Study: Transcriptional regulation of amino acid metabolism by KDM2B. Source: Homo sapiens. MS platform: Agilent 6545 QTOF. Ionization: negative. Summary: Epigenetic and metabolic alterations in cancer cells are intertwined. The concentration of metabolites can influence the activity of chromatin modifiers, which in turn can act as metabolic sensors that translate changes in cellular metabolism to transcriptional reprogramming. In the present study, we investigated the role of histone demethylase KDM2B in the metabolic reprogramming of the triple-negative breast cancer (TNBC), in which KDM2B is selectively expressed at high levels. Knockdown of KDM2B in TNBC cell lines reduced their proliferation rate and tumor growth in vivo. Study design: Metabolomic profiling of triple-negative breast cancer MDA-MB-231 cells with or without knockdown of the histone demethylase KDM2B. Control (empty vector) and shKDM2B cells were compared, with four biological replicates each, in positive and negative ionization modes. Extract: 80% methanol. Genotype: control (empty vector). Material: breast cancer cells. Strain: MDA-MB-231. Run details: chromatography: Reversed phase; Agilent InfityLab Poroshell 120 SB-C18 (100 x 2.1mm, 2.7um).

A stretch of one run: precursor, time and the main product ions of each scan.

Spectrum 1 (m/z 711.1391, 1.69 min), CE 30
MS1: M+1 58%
mz = [78.9574,96.9593,143.0462,158.9248,160.0078,254.0776,272.0875,288.0664,306.0782,307.0818,391.7663,402.9976,647.6647,659.2300]
intensity = [7.22,6.63,6.12,14.40,8.14,11.30,16.67,7.07,100.00,6.60,5.33,11.52,6.37,5.85]

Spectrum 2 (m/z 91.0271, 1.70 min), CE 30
mz = [63.9489,69.9538,71.0123,72.0155,72.9917,88.0107,91.0276]
intensity = [1.61,1.83,2.66,5.74,2.10,4.22,100.00]

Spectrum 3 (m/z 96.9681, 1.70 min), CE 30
mz = [78.9574]
intensity = [100.00]

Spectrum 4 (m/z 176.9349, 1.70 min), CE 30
mz = [78.9574,101.0036,143.0447,146.0257,158.9247,176.9346]
intensity = [100.00,5.96,2.60,3.24,39.79,56.20]

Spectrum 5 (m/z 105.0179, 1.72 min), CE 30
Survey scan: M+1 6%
mz = [59.0125,63.9931,72.9915,75.0075,105.0177]
intensity = [11.62,3.94,49.78,11.65,100.00]

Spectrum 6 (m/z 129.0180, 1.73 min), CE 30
mz = [58.0283,85.0282,101.0229,129.0186]
intensity = [8.64,100.00,32.45,57.13]

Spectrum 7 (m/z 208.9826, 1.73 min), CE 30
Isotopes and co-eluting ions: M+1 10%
mz = [74.0234,78.9574,89.0233,96.9683,145.0070,180.9577,208.9819]
intensity = [5.11,13.23,64.99,100.00,3.54,4.06,4.14]

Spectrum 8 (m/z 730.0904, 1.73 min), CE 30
mz = [78.9574,158.9248,296.9526,312.9529,346.0542,401.0175,429.9962,448.0049,490.0175,507.4882,519.3604,540.0544,562.0353,565.8972]
intensity = [15.41,19.27,18.76,65.28,31.47,44.41,56.05,100.00,58.40,15.78,15.45,22.58,47.24,17.50]

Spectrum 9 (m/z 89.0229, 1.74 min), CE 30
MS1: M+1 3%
mz = [71.0123,71.7969,87.0075,89.0233]
intensity = [2.25,1.38,1.80,100.00]

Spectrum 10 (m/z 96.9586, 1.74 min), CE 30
mz = [78.9574,96.9584]
intensity = [100.00,38.33]

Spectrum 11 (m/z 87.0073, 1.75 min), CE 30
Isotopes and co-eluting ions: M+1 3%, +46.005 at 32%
mz = [64.4314,64.8474,70.4458,73.3330,75.7067,85.4139,87.0074]
intensity = [9.22,9.21,39.55,8.46,8.94,8.39,100.00]

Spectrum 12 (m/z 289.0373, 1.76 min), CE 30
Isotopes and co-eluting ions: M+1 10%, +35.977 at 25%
mz = [74.0234,78.9574,85.0281,87.0075,96.9681,111.0075,112.0104,129.0183,160.0059,173.0075,191.0193,217.0148,289.0377]
intensity = [2.31,3.39,2.36,2.53,4.74,100.00,3.87,3.90,2.61,5.56,9.64,2.89,23.25]

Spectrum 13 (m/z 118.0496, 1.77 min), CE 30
mz = [54.4746,63.1318,71.6794,72.0080,74.0234,77.6412,98.4737,98.7403,102.2955]
intensity = [46.73,44.41,100.00,64.06,82.47,42.80,43.31,40.43,46.58]

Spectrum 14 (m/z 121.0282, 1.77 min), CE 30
mz = [67.7201,68.5550,83.3670,94.0455,100.1512,110.8845,121.0280]
intensity = [4.44,5.72,5.48,5.96,5.62,4.75,100.00]

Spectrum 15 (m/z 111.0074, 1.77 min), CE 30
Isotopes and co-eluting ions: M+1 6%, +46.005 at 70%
mz = [54.8503,67.0174,85.6774,91.2372,111.0074]
intensity = [4.77,70.17,4.31,4.73,100.00]

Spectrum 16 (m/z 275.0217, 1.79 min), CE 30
mz = [78.9574,111.0075,112.0104,154.9971,158.9248,160.9759,170.9604,173.0076,176.9351,188.9723,191.0196,217.0815,247.8559,275.0233]
intensity = [3.96,100.00,3.80,4.37,2.64,2.82,4.28,7.09,11.44,4.33,9.73,6.05,2.92,23.51]

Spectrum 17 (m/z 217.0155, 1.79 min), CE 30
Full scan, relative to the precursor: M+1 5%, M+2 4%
mz = [96.9682,101.0709,111.0075,112.0104,128.0343,129.0184,154.9974,173.0928,199.0730,217.0148]
intensity = [2.41,3.45,100.00,3.90,3.60,4.98,3.80,2.01,4.51,36.25]

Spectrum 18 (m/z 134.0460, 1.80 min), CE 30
mz = [72.9922,75.0075,107.0350,134.0465]
intensity = [3.90,6.49,11.22,100.00]

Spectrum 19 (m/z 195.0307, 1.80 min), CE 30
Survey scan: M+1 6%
mz = [66.0456,75.0075,78.9581,86.0312,89.0042,96.9683,112.0104,116.9994,130.9910,160.8409]
intensity = [6.33,27.54,23.58,6.22,22.73,100.00,13.57,10.11,48.85,51.32]

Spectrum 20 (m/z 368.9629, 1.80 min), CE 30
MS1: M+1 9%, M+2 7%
mz = [76.0534,78.9574,96.9684,111.0075,129.0171,158.9248,176.9348,200.0544,221.0548,240.0507,302.1003,314.7458]
intensity = [3.16,15.03,7.67,14.48,3.99,9.01,100.00,3.56,4.57,13.99,5.42,3.24]

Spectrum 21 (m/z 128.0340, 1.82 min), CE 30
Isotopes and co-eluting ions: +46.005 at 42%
mz = [53.1868,57.8463,69.6904,85.0282,116.1565,128.0345]
intensity = [13.49,14.44,100.00,16.05,13.35,52.10]

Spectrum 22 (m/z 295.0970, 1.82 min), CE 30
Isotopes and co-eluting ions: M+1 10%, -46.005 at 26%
mz = [68.0879,78.9575,79.9557,96.9684,111.0075,124.0057,178.0178,195.0434,295.0989]
intensity = [2.05,18.69,2.10,57.37,2.26,100.00,2.10,23.85,18.23]

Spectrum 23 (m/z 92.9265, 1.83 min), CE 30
mz = [78.7562,89.0353,92.9267]
intensity = [5.08,5.48,100.00]

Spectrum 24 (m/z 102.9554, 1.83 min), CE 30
mz = [61.0368,67.0538,88.9835]
intensity = [100.00,86.22,84.13]

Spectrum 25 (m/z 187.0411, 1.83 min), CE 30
mz = [75.0075,77.8981,78.9574,89.0225,96.9682,100.0078,114.0229,115.0193,187.0407]
intensity = [4.05,1.62,2.57,7.82,15.44,4.05,4.62,14.00,100.00]

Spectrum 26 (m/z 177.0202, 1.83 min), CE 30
mz = [78.9574,100.0077,101.0036,133.0307,146.0257,158.9247,175.0038]
intensity = [100.00,2.05,15.97,3.09,4.82,40.21,2.90]

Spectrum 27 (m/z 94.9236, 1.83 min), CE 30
mz = [54.3228,55.9758,59.6156,73.2187,73.5485,79.7736,88.1667,94.9236]
intensity = [10.68,8.91,10.57,8.71,8.74,9.69,8.80,100.00]

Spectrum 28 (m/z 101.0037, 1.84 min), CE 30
mz = [53.0099,62.3278,72.0358,101.0036]
intensity = [13.56,12.45,12.78,100.00]

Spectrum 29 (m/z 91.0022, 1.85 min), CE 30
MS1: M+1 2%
mz = [71.2844,74.0790,87.4425]
intensity = [100.00,43.80,45.26]

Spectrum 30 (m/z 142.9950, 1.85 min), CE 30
mz = [70.0966,73.0976,75.0075,120.9991]
intensity = [100.00,21.96,42.82,19.54]
